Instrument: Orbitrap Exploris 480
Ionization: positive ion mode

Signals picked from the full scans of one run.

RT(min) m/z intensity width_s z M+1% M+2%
0.28 358.368 2.7e6 10 1 25 16
0.28 391.283 8.3e5 10 - - -
0.28 399.178 8.3e5 10 - - -
0.28 388.355 5.0e5 10 1 28 8
0.28 369.383 4.5e5 10 - - -
0.28 399.358 4.3e5 10 - - -
0.28 365.278 3.1e5 10 1 22 -
0.28 359.313 2.9e5 10 - - -
0.28 379.318 1.9e5 10 - - -
0.28 356.293 1.7e5 10 - - -
0.28 362.180 1.2e5 10 - - -
0.30 374.303 8.3e6 10 1 26 27
0.30 376.318 5.2e6 10 - - -
0.30 390.297 2.7e6 10 - - -
0.30 395.168 7.4e5 10 - - -
0.30 392.291 5.4e5 10 - - -
0.30 363.311 4.9e5 10 - - -
0.30 393.296 4.6e5 10 - - -
0.30 386.907 2.3e5 10 - - -
0.30 378.297 2.1e5 10 - - -
0.30 369.240 1.7e5 10 1 28 -
0.30 380.312 1.4e5 10 - - -
0.30 388.254 1.4e5 10 - - -
0.30 367.282 1.2e5 10 - - -
0.31 360.323 3.0e7 10 1 24 3
0.31 372.243 8.5e6 10 - - -
0.31 370.355 4.7e6 10 - - -
0.31 359.231 1.8e6 10 1 13 -
0.31 377.214 5.5e5 10 - - -
0.31 384.308 3.4e5 10 1 28 -
0.31 365.136 2.7e5 10 - - -
0.31 380.336 2.5e5 10 - - -
0.31 375.235 2.3e5 10 - - -
0.31 397.271 2.2e5 10 1 24 -
0.31 379.173 2.1e5 10 - - -
0.31 354.241 1.6e5 10 - - -
0.31 357.261 1.6e5 10 - - -
0.31 374.735 1.2e5 10 - - -
0.32 381.297 1.5e6 10 1 23 1
0.32 353.266 1.3e6 10 1 16 -
0.32 383.331 6.0e5 10 - - -
0.32 393.209 5.8e5 10 - - -
0.32 366.373 5.5e5 10 - - -
0.32 360.957 2.7e5 10 - - -
0.32 375.251 2.1e5 10 - - -
0.32 350.244 2.1e5 10 - - -
0.32 399.325 1.6e5 10 - - -
0.32 374.995 1.3e5 10 - - -
0.33 377.322 1.3e6 10 - - -
0.33 366.298 9.9e5 10 - - -
0.33 368.316 5.0e5 10 1 28 -
0.33 394.329 4.2e5 10 - - -
0.33 380.277 2.6e5 10 - - -
0.33 377.194 1.9e5 10 - - -
0.33 364.282 1.6e5 10 - - -
0.33 357.146 1.4e5 10 - - -
0.34 369.351 1.5e7 10 - - -
0.34 392.313 2.0e6 10 - - -
0.34 365.105 1.5e6 10 - - -
0.34 390.277 7.2e5 10 - - -
0.34 362.304 2.2e5 10 - - -
0.34 368.339 2.2e5 10 - - -
0.34 383.110 1.8e5 10 - - -
0.34 368.389 1.6e5 10 - - -
0.34 351.250 1.5e5 10 - - -
0.36 358.308 8.8e5 10 - - -
0.36 370.331 2.5e5 10 - - -
0.36 384.333 1.6e5 10 - - -
0.36 353.136 1.6e5 10 - - -
0.36 380.351 1.3e5 10 1 29 -
0.39 431.325 2.0e5 9 - - -
0.44 402.345 1.3e5 9 - - -
0.44 439.173 1.3e5 9 1 22 21
0.45 407.386 1.5e5 9 - - -
0.47 422.288 1.5e5 9 1 35 -
0.49 416.215 2.8e5 9 - - -
0.49 435.255 1.9e5 9 - - -
0.49 403.307 1.8e5 9 - - -
0.50 408.308 7.1e5 9 - - -
0.50 422.324 3.8e5 9 - - -
0.50 447.344 3.5e5 9 1 28 -
0.50 407.205 2.4e5 9 - - -
0.50 424.363 2.3e5 9 - - -
0.50 423.359 1.8e5 9 - - -
0.50 443.333 1.6e5 9 - - -
0.50 417.161 1.3e5 9 1 33 11
0.50 437.214 1.2e5 9 1 21 -
0.51 401.266 5.0e5 9 - - -
0.51 437.375 2.1e5 9 - - -
0.51 430.244 2.0e5 9 - - -
0.51 406.272 1.8e5 9 - - -
0.51 425.215 1.7e5 9 - - -
0.51 443.205 1.2e5 9 - - -
0.52 414.327 3.5e5 9 1 9 6
0.52 449.376 2.4e5 9 - - -
0.57 452.394 2.2e5 9 - - -
0.57 470.332 1.5e5 9 - - -
0.58 453.167 1.8e6 9 - - -
0.58 487.210 1.7e5 9 - - -
0.59 455.313 1.5e5 9 - - -
